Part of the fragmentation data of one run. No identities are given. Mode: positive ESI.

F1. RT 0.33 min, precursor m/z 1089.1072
Peak: 150.0887 / 100, Peak: 168.1006 / 31, Peak: 151.0912 / 11

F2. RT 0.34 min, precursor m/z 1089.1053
Peak: 150.0895 / 100, Peak: 168.1030 / 58, Peak: 151.0945 / 18, Peak: 169.1015 / 10, Peak: 135.0646 / 8, Peak: 821.1772 / 7, Peak: 120.0562 / 5, Peak: 410.4546 / 5, Peak: 430.2596 / 4, Peak: 203.0618 / 3, Peak: 597.1123 / 3, Peak: 920.7503 / 3, Peak: 821.4433 / 3

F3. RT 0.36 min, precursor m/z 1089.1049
Peak: 150.0887 / 100, Peak: 168.1005 / 26, Peak: 169.1048 / 18, Peak: 135.0657 / 13, Peak: 694.1747 / 10, Peak: 349.9142 / 9, Peak: 647.7125 / 9, Peak: 629.7207 / 8, Peak: 458.8540 / 8, Peak: 151.0881 / 8, Peak: 664.7554 / 7, Peak: 119.0437 / 6, Peak: 743.7170 / 6, Peak: 414.8764 / 6

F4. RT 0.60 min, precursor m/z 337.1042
Peak: 337.1002 / 100, Peak: 319.3059 / 19, Peak: 282.9539 / 18, Peak: 254.9331 / 15, Peak: 288.9571 / 15, Peak: 182.9820 / 12, Peak: 263.0186 / 11, Peak: 275.1167 / 11, Peak: 287.8803 / 11, Peak: 216.9315 / 10, Peak: 200.9792 / 10, Peak: 213.0066 / 6, Peak: 308.8847 / 5

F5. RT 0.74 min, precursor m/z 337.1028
Peak: 337.1011 / 100, Peak: 160.0977 / 13, Peak: 290.0629 / 9, Peak: 274.0297 / 8, Peak: 149.0540 / 7, Peak: 296.9272 / 7, Peak: 218.8900 / 6, Peak: 266.9066 / 6, Peak: 290.9939 / 6, Peak: 304.9467 / 6, Peak: 331.2282 / 5, Peak: 276.8804 / 4, Peak: 331.2024 / 4, Peak: 334.8889 / 4

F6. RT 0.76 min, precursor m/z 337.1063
Peak: 337.1028 / 100, Peak: 194.0320 / 14, Peak: 292.8814 / 13, Peak: 308.0243 / 12, Peak: 304.3164 / 11, Peak: 335.1675 / 10, Peak: 266.9091 / 10, Peak: 248.9283 / 9, Peak: 254.2713 / 9, Peak: 295.9218 / 9, Peak: 304.8062 / 9, Peak: 306.1453 / 8, Peak: 335.1306 / 8, Peak: 122.0310 / 8

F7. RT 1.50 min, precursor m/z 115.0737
Peak: 115.0743 / 100, Peak: 97.0609 / 16, Peak: 90.9457 / 9, Peak: 100.9408 / 8, Peak: 98.0689 / 5

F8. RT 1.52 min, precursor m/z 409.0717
Peak: 409.0712 / 100, Peak: 178.0650 / 27, Peak: 233.0264 / 24, Peak: 215.0188 / 24, Peak: 177.0486 / 18, Peak: 234.0173 / 13, Peak: 129.1019 / 12, Peak: 249.9542 / 12, Peak: 285.0086 / 11, Peak: 179.0556 / 11, Peak: 304.8546 / 11, Peak: 266.9975 / 10, Peak: 200.0472 / 9, Peak: 233.0675 / 9

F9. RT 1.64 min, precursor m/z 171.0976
Peak: 171.0961 / 100, Peak: 130.0071 / 9, Peak: 139.0338 / 8, Peak: 121.0073 / 8, Peak: 128.9837 / 8, Peak: 148.0176 / 8, Peak: 167.0155 / 8, Peak: 125.9852 / 7, Peak: 139.0152 / 7

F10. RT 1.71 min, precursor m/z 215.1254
Peak: 215.1258 / 100, Peak: 177.0530 / 23, Peak: 177.0098 / 20, Peak: 194.9234 / 14, Peak: 184.9744 / 12, Peak: 123.0543 / 10, Peak: 178.0253 / 10, Peak: 192.9817 / 10, Peak: 203.0762 / 9, Peak: 173.9829 / 9, Peak: 132.9768 / 8, Peak: 146.9259 / 8, Peak: 133.9281 / 8, Peak: 141.9588 / 8

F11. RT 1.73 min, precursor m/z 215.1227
Peak: 215.1238 / 100, Peak: 98.9848 / 20, Peak: 199.0879 / 10, Peak: 132.9538 / 10, Peak: 198.1354 / 10, Peak: 150.9793 / 9, Peak: 177.0526 / 9, Peak: 117.0283 / 9, Peak: 125.9841 / 9, Peak: 149.9473 / 9, Peak: 203.0927 / 8, Peak: 174.9424 / 8, Peak: 119.0494 / 7, Peak: 194.9436 / 7

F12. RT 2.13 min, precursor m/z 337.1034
Peak: 337.1013 / 100, Peak: 278.0396 / 17, Peak: 233.0211 / 14, Peak: 322.9808 / 13, Peak: 231.0576 / 9, Peak: 324.0305 / 9, Peak: 200.0833 / 9, Peak: 288.9008 / 9, Peak: 113.9570 / 8, Peak: 315.0757 / 7, Peak: 333.9002 / 7, Peak: 270.9395 / 7, Peak: 303.9052 / 7, Peak: 314.9167 / 6

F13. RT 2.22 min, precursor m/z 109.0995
Peak: 109.0987 / 100, Peak: 98.5116 / 13, Peak: 96.0091 / 11, Peak: 81.0676 / 7, Peak: 105.5138 / 6

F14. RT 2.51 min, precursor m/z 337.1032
Peak: 337.1016 / 100, Peak: 284.0252 / 18, Peak: 243.0315 / 17, Peak: 82.0251 / 13, Peak: 121.0837 / 12, Peak: 141.0042 / 12, Peak: 242.9189 / 11, Peak: 301.0079 / 11, Peak: 223.9968 / 10, Peak: 180.0609 / 9, Peak: 289.8770 / 9, Peak: 154.9390 / 9, Peak: 148.0169 / 8, Peak: 178.0540 / 8

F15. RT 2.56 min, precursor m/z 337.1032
Peak: 337.1035 / 100, Peak: 179.0043 / 14, Peak: 146.9828 / 12, Peak: 269.9675 / 12, Peak: 158.9007 / 11, Peak: 200.0280 / 10, Peak: 195.8748 / 10, Peak: 280.0274 / 10, Peak: 290.9985 / 10, Peak: 301.9265 / 10, Peak: 204.9456 / 9, Peak: 125.0259 / 8, Peak: 252.0440 / 8, Peak: 299.9094 / 8

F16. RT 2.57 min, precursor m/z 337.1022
Peak: 337.1069 / 100, Peak: 207.9396 / 19, Peak: 284.8099 / 15, Peak: 127.0377 / 14, Peak: 234.9536 / 13, Peak: 302.0817 / 13, Peak: 301.0144 / 12, Peak: 296.9460 / 11, Peak: 265.0185 / 11, Peak: 335.1765 / 11, Peak: 239.0202 / 10, Peak: 273.9334 / 10, Peak: 305.0151 / 10, Peak: 194.8381 / 9

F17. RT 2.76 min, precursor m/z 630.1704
Peak: 303.0869 / 100, Peak: 476.1122 / 84, Peak: 304.0888 / 38, Peak: 630.1686 / 32, Peak: 129.0539 / 22, Peak: 177.0525 / 21, Peak: 359.0407 / 14, Peak: 521.0938 / 13, Peak: 178.0550 / 13, Peak: 341.0268 / 12, Peak: 377.0558 / 12, Peak: 153.0103 / 12, Peak: 483.0749 / 12, Peak: 195.0242 / 11

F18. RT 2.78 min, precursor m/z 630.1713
Peak: 303.0844 / 100, Peak: 476.1161 / 51, Peak: 331.0853 / 31, Peak: 465.1500 / 27, Peak: 630.1741 / 20, Peak: 171.0282 / 17, Peak: 325.0652 / 17, Peak: 449.1333 / 15, Peak: 353.8546 / 14, Peak: 85.0276 / 14, Peak: 317.0332 / 14, Peak: 373.9780 / 14, Peak: 395.1118 / 14, Peak: 450.1488 / 14

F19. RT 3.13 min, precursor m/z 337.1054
Peak: 337.1009 / 100, Peak: 288.9383 / 10, Peak: 106.0348 / 9, Peak: 249.0609 / 9, Peak: 295.1910 / 8, Peak: 260.1275 / 8, Peak: 317.0927 / 8, Peak: 295.0949 / 7, Peak: 254.8686 / 7, Peak: 313.1973 / 7, Peak: 248.9413 / 6, Peak: 279.0984 / 6, Peak: 267.1200 / 5, Peak: 325.0297 / 5

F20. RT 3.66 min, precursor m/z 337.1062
Peak: 337.1046 / 100, Peak: 89.0599 / 14, Peak: 84.9638 / 13, Peak: 262.0602 / 13, Peak: 84.0430 / 11, Peak: 279.1111 / 10, Peak: 175.0078 / 9, Peak: 175.9762 / 9, Peak: 266.8690 / 9, Peak: 263.2014 / 8, Peak: 324.0047 / 8, Peak: 215.9997 / 8, Peak: 249.1042 / 8, Peak: 260.9539 / 8

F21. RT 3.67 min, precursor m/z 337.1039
Peak: 337.1034 / 100, Peak: 320.1259 / 12, Peak: 182.9070 / 11, Peak: 289.9488 / 11, Peak: 328.0572 / 11, Peak: 89.0601 / 9, Peak: 294.1646 / 9, Peak: 332.8985 / 9, Peak: 311.9203 / 9, Peak: 248.0449 / 8, Peak: 261.0009 / 8, Peak: 280.9463 / 8, Peak: 328.8633 / 8, Peak: 281.3494 / 8

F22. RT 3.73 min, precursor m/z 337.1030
Peak: 337.1044 / 100, Peak: 335.1252 / 14, Peak: 147.0430 / 11, Peak: 281.9157 / 11, Peak: 333.8631 / 10, Peak: 302.3564 / 10, Peak: 317.8521 / 9, Peak: 200.0032 / 9, Peak: 306.9884 / 9, Peak: 304.9102 / 8, Peak: 132.9859 / 8, Peak: 252.8919 / 8, Peak: 311.9997 / 8, Peak: 331.2099 / 8

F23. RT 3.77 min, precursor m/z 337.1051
Peak: 337.1045 / 100, Peak: 237.0250 / 13, Peak: 111.0680 / 12, Peak: 258.1598 / 12, Peak: 258.0936 / 11, Peak: 127.1109 / 11, Peak: 180.9186 / 11, Peak: 291.1910 / 10, Peak: 238.0253 / 10, Peak: 322.0106 / 10, Peak: 252.8676 / 9, Peak: 237.0823 / 9, Peak: 317.0663 / 9, Peak: 138.9936 / 7

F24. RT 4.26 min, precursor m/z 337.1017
Peak: 337.1047 / 100, Peak: 293.1652 / 17, Peak: 277.0959 / 15, Peak: 274.1053 / 14, Peak: 123.1201 / 14, Peak: 261.9200 / 13, Peak: 275.1140 / 13, Peak: 264.9502 / 12, Peak: 210.9215 / 12, Peak: 281.1117 / 12, Peak: 133.0264 / 11, Peak: 206.0313 / 11, Peak: 324.1531 / 11, Peak: 281.9739 / 11

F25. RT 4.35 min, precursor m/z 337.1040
Peak: 337.1065 / 100, Peak: 187.0100 / 13, Peak: 219.0959 / 12, Peak: 213.8660 / 12, Peak: 288.0299 / 12, Peak: 288.9776 / 12, Peak: 98.9744 / 11, Peak: 264.9341 / 10, Peak: 210.9718 / 10, Peak: 306.9536 / 9, Peak: 331.1242 / 9, Peak: 149.0564 / 8, Peak: 277.0482 / 8, Peak: 330.0218 / 8

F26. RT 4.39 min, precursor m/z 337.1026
Peak: 337.1043 / 100, Peak: 293.9835 / 17, Peak: 243.0370 / 15, Peak: 328.9471 / 14, Peak: 313.8806 / 13, Peak: 254.0721 / 11, Peak: 287.9372 / 11, Peak: 205.0086 / 11, Peak: 318.9705 / 11, Peak: 160.0243 / 10, Peak: 204.0307 / 10, Peak: 181.0301 / 10, Peak: 160.9219 / 10, Peak: 234.9394 / 10

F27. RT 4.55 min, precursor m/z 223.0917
Peak: 223.0930 / 100, Peak: 183.9413 / 20, Peak: 98.9741 / 18, Peak: 200.9711 / 16, Peak: 178.9978 / 14, Peak: 202.9753 / 12, Peak: 177.0062 / 11, Peak: 182.0165 / 10, Peak: 160.9939 / 10, Peak: 171.9519 / 10, Peak: 177.9786 / 10, Peak: 189.1159 / 9, Peak: 163.1230 / 9, Peak: 174.8640 / 9

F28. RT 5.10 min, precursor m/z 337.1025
Peak: 337.1031 / 100, Peak: 326.0199 / 13, Peak: 302.9014 / 12, Peak: 261.2675 / 11, Peak: 178.9761 / 10, Peak: 290.9602 / 10, Peak: 300.0918 / 10, Peak: 217.0636 / 10, Peak: 230.9557 / 10, Peak: 278.0525 / 9, Peak: 205.0148 / 9, Peak: 203.0434 / 8, Peak: 281.0102 / 8, Peak: 177.0608 / 8

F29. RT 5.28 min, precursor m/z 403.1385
Peak: 403.1423 / 100, Peak: 373.0900 / 56, Peak: 327.0791 / 20, Peak: 388.1136 / 11, Peak: 332.4093 / 10, Peak: 268.0595 / 8, Peak: 357.0637 / 8, Peak: 374.0875 / 8, Peak: 167.9629 / 8, Peak: 190.8814 / 8, Peak: 358.0462 / 8, Peak: 211.0219 / 7, Peak: 183.0443 / 6, Peak: 354.9192 / 6

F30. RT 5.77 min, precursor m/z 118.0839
Peak: 118.0849 / 100, Peak: 106.0199 / 7

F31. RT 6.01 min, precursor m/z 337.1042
Peak: 337.1022 / 100, Peak: 301.9066 / 16, Peak: 244.8683 / 14, Peak: 331.0224 / 12, Peak: 306.9549 / 12, Peak: 173.0091 / 11, Peak: 323.1432 / 11, Peak: 80.9432 / 11, Peak: 309.2743 / 10, Peak: 314.9856 / 10, Peak: 286.9491 / 10, Peak: 321.2784 / 9, Peak: 119.0797 / 8, Peak: 304.2991 / 8

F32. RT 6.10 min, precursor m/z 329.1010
Peak: 191.0421 / 100, Peak: 268.0756 / 78, Peak: 314.0769 / 78, Peak: 296.0696 / 57, Peak: 297.0501 / 52, Peak: 325.6842 / 52, Peak: 303.9932 / 50, Peak: 314.1758 / 50, Peak: 212.9663 / 48, Peak: 253.9148 / 48, Peak: 132.0474 / 46, Peak: 163.0039 / 46, Peak: 301.1630 / 46, Peak: 197.0113 / 44

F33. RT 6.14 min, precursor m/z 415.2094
Peak: 119.0844 / 100, Peak: 120.0822 / 14, Peak: 374.9014 / 11, Peak: 119.0555 / 10, Peak: 362.9263 / 9, Peak: 230.0109 / 7, Peak: 111.0790 / 7, Peak: 145.0437 / 7, Peak: 135.0808 / 7, Peak: 263.0413 / 7, Peak: 338.9252 / 7, Peak: 407.9066 / 5, Peak: 274.9007 / 5, Peak: 277.1079 / 5

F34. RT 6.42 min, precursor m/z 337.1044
Peak: 337.1015 / 100, Peak: 224.0713 / 10, Peak: 168.9979 / 9, Peak: 302.9636 / 9, Peak: 242.9903 / 8, Peak: 303.0380 / 8, Peak: 145.0331 / 8, Peak: 326.9398 / 8, Peak: 319.0547 / 7, Peak: 193.0423 / 7, Peak: 310.8706 / 7, Peak: 278.9643 / 6, Peak: 333.8314 / 6, Peak: 227.1179 / 6

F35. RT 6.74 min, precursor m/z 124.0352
Peak: 124.0357 / 100, Peak: 84.9590 / 35, Peak: 121.9552 / 30, Peak: 118.9482 / 23, Peak: 113.9616 / 20

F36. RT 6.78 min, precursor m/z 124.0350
Peak: 124.0361 / 100, Peak: 98.9402 / 17

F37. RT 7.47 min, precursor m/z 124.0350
Peak: 124.0863 / 100, Peak: 124.0367 / 33, Peak: 123.0898 / 8, Peak: 123.9531 / 7, Peak: 124.0142 / 7

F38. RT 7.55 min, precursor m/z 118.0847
Peak: 118.0849 / 100, Peak: 98.9676 / 5

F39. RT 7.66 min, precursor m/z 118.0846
Peak: 118.0852 / 100, Peak: 94.9502 / 10, Peak: 76.9307 / 9, Peak: 98.9737 / 8, Peak: 116.0009 / 8, Peak: 99.9761 / 5

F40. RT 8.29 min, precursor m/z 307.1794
Peak: 307.1836 / 100, Peak: 161.1294 / 25, Peak: 146.1077 / 17, Peak: 162.1306 / 11, Peak: 147.0488 / 9, Peak: 131.0844 / 8, Peak: 305.1705 / 8, Peak: 119.0812 / 4, Peak: 105.0610 / 4, Peak: 161.0876 / 3, Peak: 259.9105 / 3

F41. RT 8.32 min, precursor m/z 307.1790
Peak: 307.1762 / 100, Peak: 161.1308 / 36, Peak: 147.0494 / 10, Peak: 280.1790 / 9, Peak: 285.2427 / 9, Peak: 273.0949 / 8, Peak: 291.1918 / 8, Peak: 256.1049 / 7, Peak: 272.8695 / 7, Peak: 211.0417 / 6, Peak: 237.9088 / 6, Peak: 266.1300 / 6, Peak: 271.1144 / 6, Peak: 137.0128 / 6

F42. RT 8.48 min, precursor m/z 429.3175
Peak: 429.3169 / 100, Peak: 84.9592 / 7, Peak: 355.1923 / 6, Peak: 371.1615 / 6, Peak: 386.8835 / 5, Peak: 396.0059 / 5, Peak: 259.9172 / 5, Peak: 413.2565 / 3

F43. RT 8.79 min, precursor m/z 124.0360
Peak: 124.0350 / 100, Peak: 84.9584 / 30

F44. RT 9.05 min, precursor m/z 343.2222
Peak: 343.2258 / 100, Peak: 313.2925 / 11, Peak: 203.0466 / 11, Peak: 137.0927 / 10, Peak: 205.0322 / 9, Peak: 212.1967 / 9, Peak: 290.0560 / 9, Peak: 115.0759 / 8, Peak: 327.2192 / 8, Peak: 301.0558 / 8, Peak: 319.2240 / 8, Peak: 209.0796 / 8, Peak: 181.0021 / 7, Peak: 300.1227 / 7

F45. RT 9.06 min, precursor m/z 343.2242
Peak: 343.2210 / 100, Peak: 164.9366 / 14, Peak: 138.0426 / 12, Peak: 238.8389 / 11, Peak: 301.1325 / 10, Peak: 146.1165 / 8, Peak: 321.1891 / 8, Peak: 251.0442 / 8, Peak: 322.8665 / 8, Peak: 267.1668 / 7, Peak: 273.0530 / 7, Peak: 327.0892 / 7, Peak: 332.1121 / 7, Peak: 303.1806 / 7

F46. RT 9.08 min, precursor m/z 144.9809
Peak: 121.9636 / 100, Peak: 144.9796 / 64, Peak: 131.9595 / 22, Peak: 84.9580 / 11, Peak: 85.0349 / 9, Peak: 102.9670 / 7, Peak: 124.9558 / 5, Peak: 100.9460 / 4

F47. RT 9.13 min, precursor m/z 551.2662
Peak: 551.2640 / 100, Peak: 533.2491 / 13, Peak: 463.2154 / 13, Peak: 464.2078 / 12, Peak: 449.2302 / 11, Peak: 445.2068 / 10, Peak: 247.9342 / 9, Peak: 476.2048 / 8, Peak: 530.6443 / 7, Peak: 531.4971 / 7, Peak: 540.4875 / 7, Peak: 403.2089 / 7, Peak: 433.1880 / 7, Peak: 524.2847 / 7

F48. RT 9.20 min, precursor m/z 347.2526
Peak: 347.2523 / 100, Peak: 300.1082 / 12, Peak: 123.0384 / 11, Peak: 341.2386 / 10, Peak: 337.1022 / 9, Peak: 343.2260 / 8, Peak: 189.9739 / 7, Peak: 241.0764 / 7, Peak: 320.9026 / 6, Peak: 301.9570 / 6, Peak: 140.0734 / 5, Peak: 173.0448 / 5, Peak: 283.2741 / 5, Peak: 286.9222 / 5

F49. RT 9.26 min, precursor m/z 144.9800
Peak: 121.9648 / 100, Peak: 144.9803 / 23, Peak: 131.9636 / 22, Peak: 85.0382 / 19, Peak: 103.9581 / 5, Peak: 123.9637 / 4

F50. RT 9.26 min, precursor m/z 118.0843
Peak: 118.0845 / 100, Peak: 76.9242 / 4

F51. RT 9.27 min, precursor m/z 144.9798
Peak: 121.9638 / 100, Peak: 144.9827 / 36, Peak: 85.0382 / 11, Peak: 131.9576 / 11, Peak: 84.9607 / 6, Peak: 122.0210 / 5

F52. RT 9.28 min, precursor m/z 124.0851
Peak: 124.0845 / 100, Peak: 95.0579 / 15, Peak: 80.0586 / 12, Peak: 81.0693 / 12, Peak: 80.0469 / 10, Peak: 82.0247 / 9, Peak: 115.9649 / 6, Peak: 101.9427 / 5

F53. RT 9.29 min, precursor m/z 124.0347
Peak: 124.0385 / 100, Peak: 116.9860 / 80, Peak: 113.9705 / 44, Peak: 115.9610 / 36

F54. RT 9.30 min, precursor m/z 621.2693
Peak: 621.2686 / 100, Peak: 547.2363 / 9, Peak: 447.2211 / 8, Peak: 418.1714 / 8, Peak: 519.2365 / 7, Peak: 548.2451 / 7, Peak: 431.2030 / 6, Peak: 390.1808 / 5, Peak: 446.2049 / 5, Peak: 549.2418 / 5, Peak: 521.2613 / 5, Peak: 326.8421 / 5, Peak: 309.1016 / 4, Peak: 588.4684 / 4

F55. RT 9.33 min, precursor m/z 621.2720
Peak: 621.2682 / 100, Peak: 519.2376 / 30, Peak: 505.2222 / 18, Peak: 447.1841 / 17, Peak: 145.0493 / 14, Peak: 417.1653 / 14, Peak: 446.2032 / 14, Peak: 547.2237 / 14, Peak: 447.2187 / 13, Peak: 547.2559 / 13, Peak: 593.2637 / 12, Peak: 106.0417 / 12, Peak: 352.3805 / 11, Peak: 419.1972 / 11

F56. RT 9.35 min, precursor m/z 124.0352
Peak: 124.0377 / 100, Peak: 100.0274 / 61, Peak: 102.9709 / 51, Peak: 113.9603 / 46

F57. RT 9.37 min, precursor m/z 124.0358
Peak: 124.0835 / 100, Peak: 124.0322 / 30, Peak: 123.9617 / 19

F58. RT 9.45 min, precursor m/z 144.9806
Peak: 121.9643 / 100, Peak: 144.9792 / 54, Peak: 131.9631 / 26, Peak: 123.9655 / 12, Peak: 104.0420 / 8, Peak: 84.9601 / 7, Peak: 122.0179 / 7

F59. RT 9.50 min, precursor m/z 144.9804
Peak: 121.9644 / 100, Peak: 144.9785 / 63, Peak: 131.9609 / 38, Peak: 132.9661 / 7, Peak: 84.9547 / 7, Peak: 122.1072 / 5, Peak: 123.9661 / 5

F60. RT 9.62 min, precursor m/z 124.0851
Peak: 124.0842 / 100, Peak: 82.9267 / 6, Peak: 115.9669 / 4

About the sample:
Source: Citrus sinensis
Instrument: maXis 4G
Material: leaf
Strain: Valencia orange
Extract: ethanol
Title: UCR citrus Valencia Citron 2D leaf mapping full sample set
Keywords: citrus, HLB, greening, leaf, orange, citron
